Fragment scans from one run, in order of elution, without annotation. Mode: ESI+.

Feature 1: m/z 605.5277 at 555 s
- 605.5327  1.000
- 369.3519  0.441
- 237.1831  0.103
- 587.4478  0.087
- 493.3206  0.053
- 303.2314  0.044
- 147.1206  0.029
- 569.4391  0.029
- 109.1032  0.026
- 425.3424  0.022
- 397.3123  0.021
- 135.1134  0.020
- 151.1411  0.020
- 329.2516  0.019
- 478.3779  0.017
- 437.3410  0.017
- 233.2195  0.016
- 207.2217  0.015

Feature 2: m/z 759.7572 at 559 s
- 102.1287  1.000
- 759.7577  0.796
- 184.0735  0.337
- 185.0770  0.046
- 369.3547  0.033
- 699.5895  0.026
- 672.5746  0.025
- 370.3579  0.024
- 757.1248  0.023

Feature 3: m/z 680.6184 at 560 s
- 680.6179  1.000
- 383.3295  0.194
- 369.3508  0.160
- 663.5673  0.068
- 663.4536  0.048
- 662.6708  0.034
- 295.2267  0.029
- 607.3914  0.015
- 365.3197  0.014
- 551.3238  0.011
- 495.2639  0.011
- 277.2151  0.008
- 645.6472  0.006
- 264.2685  0.006
- 161.1323  0.005
- 370.3573  0.005
- 645.5549  0.005

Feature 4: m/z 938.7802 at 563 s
- 577.5168  1.000
- 903.7396  0.784
- 938.7735  0.581
- 921.7484  0.273
- 647.5007  0.114
- 575.5009  0.093
- 621.4858  0.084
- 309.2209  0.079
- 601.5158  0.053
- 639.4948  0.051
- 665.5091  0.045
- 603.5302  0.032
- 627.5289  0.031
- 291.2110  0.028
- 641.5093  0.026
- 920.7640  0.024
- 578.5204  0.022
- 615.4960  0.022

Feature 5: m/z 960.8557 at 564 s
- 943.7344  1.000
- 925.7717  0.410
- 601.5175  0.314
- 855.7375  0.290
- 88.1134  0.274
- 577.5166  0.228
- 599.5011  0.189
- 605.5437  0.169
- 607.5549  0.123
- 661.4776  0.121
- 369.3525  0.114
- 641.5061  0.109
- 625.5170  0.107
- 639.4946  0.105
- 907.7628  0.095
- 579.5223  0.079
- 643.5255  0.074
- 370.3540  0.074

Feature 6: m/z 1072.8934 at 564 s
- 369.3518  1.000
- 647.5738  0.387
- 664.5743  0.365
- 367.3351  0.364
- 665.5788  0.346
- 370.3555  0.262
- 682.6066  0.217
- 295.2266  0.165
- 296.2303  0.133
- 663.5711  0.127
- 391.2840  0.123
- 681.6011  0.096
- 371.3592  0.088
- 277.2170  0.054
- 279.2330  0.047
- 1055.8208  0.047
- 680.5868  0.033
- 971.8454  0.030

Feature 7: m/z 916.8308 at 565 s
- 881.7553  1.000
- 599.5013  0.154
- 603.5326  0.124
- 577.5168  0.073
- 899.7578  0.068
- 597.4865  0.062
- 578.5201  0.061
- 579.5234  0.058
- 863.7433  0.048
- 625.5126  0.042
- 601.5154  0.037
- 261.2209  0.028
- 617.5043  0.028

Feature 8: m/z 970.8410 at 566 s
- 970.8294  1.000
- 184.0730  0.103
- 935.7858  0.068
- 575.5057  0.031
- 603.5333  0.026
- 577.5121  0.014
- 953.7366  0.013
- 369.3503  0.011
- 935.6887  0.011
- 185.0760  0.011
- 686.5607  0.010
- 685.5622  0.010
- 967.6570  0.009
- 899.7249  0.007
- 697.4589  0.007
- 651.5172  0.007
- 367.2285  0.007
- 605.5378  0.007

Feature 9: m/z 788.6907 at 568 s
- 788.6848  1.000
- 102.1283  0.217
- 575.5020  0.076
- 515.4086  0.065
- 491.4085  0.052
- 603.5317  0.045
- 489.3945  0.043
- 184.0736  0.038
- 771.6558  0.024
- 601.5185  0.016
- 573.4871  0.014
- 369.3531  0.012
- 517.4253  0.008
- 547.4741  0.006
- 771.6174  0.005
- 339.2887  0.005

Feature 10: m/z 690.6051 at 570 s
- 369.3513  1.000
- 370.3545  0.681
- 371.3603  0.487
- 529.4543  0.187
- 321.2391  0.184
- 673.5831  0.175
- 322.2424  0.170
- 320.2287  0.160
- 372.3613  0.148
- 319.2271  0.119
- 473.3960  0.118
- 295.2347  0.109
- 189.1632  0.085
- 247.2468  0.079
- 655.6431  0.072
- 259.2402  0.072
- 395.3653  0.070
- 299.2737  0.069

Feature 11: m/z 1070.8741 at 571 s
- 663.5682  1.000
- 369.3510  0.606
- 295.2260  0.420
- 1070.8583  0.360
- 680.5930  0.116
- 277.2153  0.067

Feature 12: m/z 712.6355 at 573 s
- 398.3870  1.000
- 712.6370  0.935
- 399.3895  0.743
- 369.3524  0.622
- 397.3799  0.536
- 677.6133  0.512
- 396.3705  0.299
- 439.3761  0.268
- 495.4411  0.169
- 411.3470  0.142
- 467.4070  0.127
- 395.3653  0.122
- 551.5043  0.089
- 343.2234  0.073
- 579.5367  0.066
- 344.2264  0.054
- 523.4719  0.043
- 161.1306  0.036

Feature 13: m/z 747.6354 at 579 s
- 747.6358  1.000
- 709.5449  0.124
- 59.0627  0.066
- 711.5594  0.045
- 341.2069  0.023
- 687.5782  0.017
- 745.2242  0.013
- 493.3913  0.009
- 342.2147  0.009
- 369.3481  0.007
- 745.2787  0.006

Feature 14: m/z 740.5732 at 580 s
- 369.3513  1.000
- 740.5728  0.493
- 694.5583  0.110
- 147.1173  0.028
- 161.1332  0.028
- 370.3546  0.023
- 243.2098  0.023
- 233.2282  0.021

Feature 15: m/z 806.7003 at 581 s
- 806.7012  1.000
- 369.3508  0.139
- 88.1127  0.082
- 184.0731  0.069
- 771.6577  0.068
- 370.3601  0.044
- 102.1293  0.025
- 421.3175  0.017
- 789.6823  0.014
- 771.7661  0.014
- 429.0177  0.014
- 414.2708  0.014
- 161.1299  0.013
- 229.1940  0.012
- 59.0623  0.010
- 753.7485  0.009
- 271.2578  0.008
- 287.2694  0.006

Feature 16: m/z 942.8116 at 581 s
- 907.7735  1.000
- 942.8043  0.778
- 605.5489  0.596
- 925.7808  0.237
- 603.5336  0.116
- 625.5189  0.109
- 623.5027  0.103
- 643.5229  0.090
- 285.2207  0.079
- 577.5171  0.045
- 651.5352  0.034
- 579.5304  0.030
- 597.4874  0.025
- 615.4977  0.023
- 267.2097  0.022
- 924.7952  0.022
- 287.2373  0.021

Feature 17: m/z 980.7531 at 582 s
- 963.7278  1.000
- 655.4922  0.108
- 291.2307  0.078
- 577.5175  0.026
- 945.7926  0.025

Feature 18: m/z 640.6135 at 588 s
- 367.3357  1.000
- 640.6121  0.456
- 623.5894  0.328
- 521.5217  0.305
- 381.3844  0.246
- 369.3439  0.242
- 353.3433  0.213
- 395.3840  0.146
- 605.5487  0.129
- 383.3272  0.123
- 623.5613  0.092
- 339.2917  0.087
- 386.3728  0.021
- 385.3415  0.021

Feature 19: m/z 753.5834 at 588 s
- 753.5726  1.000
- 693.5534  0.522
- 88.1125  0.232
- 369.3449  0.108
- 325.2117  0.088
- 580.5345  0.054
- 370.3530  0.043
- 398.3897  0.037
- 89.1190  0.035
- 469.3493  0.032
- 735.7166  0.030
- 735.7434  0.030
- 385.1562  0.029
- 59.0670  0.027
- 181.0505  0.025
- 184.0730  0.020
- 736.6529  0.020
- 693.4789  0.020

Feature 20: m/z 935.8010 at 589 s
- 917.8463  1.000
- 633.6372  0.645
- 632.6273  0.351
- 370.3560  0.263
- 369.3505  0.220
- 615.6295  0.170
- 900.8043  0.155
- 605.5454  0.145
- 264.2719  0.128
- 576.5058  0.106
- 875.5997  0.098
- 918.6995  0.095
- 59.0618  0.088
- 917.7405  0.067
- 900.7415  0.067
- 575.4923  0.053
- 291.2380  0.050
- 918.7726  0.050

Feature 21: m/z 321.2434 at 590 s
- 321.2398  1.000
- 303.2322  0.136
- 81.0330  0.105
- 119.0914  0.085
- 91.0536  0.075
- 219.1402  0.058
- 149.0229  0.048

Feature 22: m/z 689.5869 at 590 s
- 369.3506  1.000
- 689.5795  0.781
- 321.2432  0.113
- 303.2323  0.059
- 368.1666  0.027
- 135.1190  0.025
- 161.1357  0.023

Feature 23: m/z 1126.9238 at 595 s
- 1126.9182  1.000
- 577.5146  0.245
- 615.4974  0.153
- 871.7384  0.111
- 589.4792  0.089
- 747.6092  0.083
- 1035.8182  0.036
- 631.4972  0.036
- 166.0997  0.031
- 467.3677  0.028
- 491.3702  0.027
- 853.7413  0.023
- 277.2157  0.023
- 222.1611  0.023
- 853.7177  0.021
- 887.7386  0.020
- 339.2946  0.020
- 493.3878  0.020

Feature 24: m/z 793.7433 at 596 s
- 522.4584  1.000
- 548.4749  0.971
- 520.4421  0.959
- 496.4441  0.672
- 521.4557  0.568
- 576.5063  0.560
- 578.5223  0.495
- 550.4890  0.472
- 547.4731  0.459
- 519.4398  0.437
- 495.4383  0.379
- 577.5201  0.238
- 494.4238  0.236
- 549.4900  0.221
- 493.4260  0.184
- 575.5010  0.171
- 524.4760  0.111
- 523.4746  0.082

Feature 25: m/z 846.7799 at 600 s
- 549.4766  1.000
- 548.4735  0.886
- 575.4924  0.805
- 829.7170  0.779
- 574.4898  0.653
- 601.5086  0.596
- 573.4814  0.512
- 600.5030  0.437
- 547.4673  0.370
- 550.4896  0.287
- 551.4919  0.281
- 572.4734  0.271
- 577.5083  0.169
- 576.5052  0.132
- 811.7023  0.105
- 546.4570  0.093
- 599.5010  0.081
- 571.4715  0.063

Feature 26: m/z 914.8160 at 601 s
- 914.8079  1.000
- 603.5317  0.268
- 88.1134  0.173
- 897.7529  0.059
- 601.5165  0.049
- 577.5147  0.027
- 879.7426  0.022
- 615.4987  0.022
- 575.5086  0.009
- 599.4970  0.009
- 369.3522  0.007
- 911.8331  0.007
- 911.9114  0.006
- 265.2498  0.006

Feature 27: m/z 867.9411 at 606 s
- 563.7922  1.000
- 580.5321  0.956
- 612.8870  0.952
- 578.5187  0.749
- 564.7910  0.610
- 535.4727  0.565
- 573.4797  0.482
- 88.1114  0.458
- 565.8095  0.436
- 753.6000  0.419
- 595.4711  0.417
- 611.8810  0.408
- 370.3504  0.400
- 579.5413  0.397
- 369.3409  0.375
- 577.4935  0.367
- 579.5172  0.353
- 367.3330  0.281

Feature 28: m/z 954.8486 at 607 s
- 954.8389  1.000
- 102.1286  0.181
- 88.1139  0.029
- 937.7307  0.021
- 650.5836  0.012
- 919.7982  0.012
- 369.3496  0.012
- 937.7723  0.009
- 577.5250  0.007
- 877.7244  0.006
- 951.7887  0.006

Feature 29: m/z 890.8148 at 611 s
- 890.8073  1.000
- 88.1134  0.188
- 577.5189  0.127
- 575.5053  0.056
- 369.3541  0.022
- 603.5375  0.019
- 873.7515  0.014
- 617.5068  0.013
- 370.3521  0.011
- 579.5299  0.009
- 887.9426  0.009
- 887.8999  0.008
- 591.4829  0.008
- 59.0628  0.007
- 589.5095  0.006
- 522.3721  0.005
- 887.8461  0.005
- 587.5048  0.005

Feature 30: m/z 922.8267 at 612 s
- 905.7556  1.000
- 575.5013  0.891
- 649.5163  0.820
- 601.5167  0.800
- 625.5162  0.779
- 623.5020  0.423
- 313.2579  0.207
- 651.5330  0.158
- 337.2740  0.121
- 887.7450  0.114
- 919.8157  0.097
- 599.5025  0.095
- 573.4864  0.091
- 603.5317  0.091
- 339.2897  0.084
- 287.2370  0.077
- 577.5120  0.070
- 295.2422  0.067

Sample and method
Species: Rattus norvegicus
This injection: feeding state: Fast; genotype: low capacity runner; material: plasma; treatment: ad libitum feeding; method: reversed phase LC-QTOF; time: 52 weeks of diet
Title: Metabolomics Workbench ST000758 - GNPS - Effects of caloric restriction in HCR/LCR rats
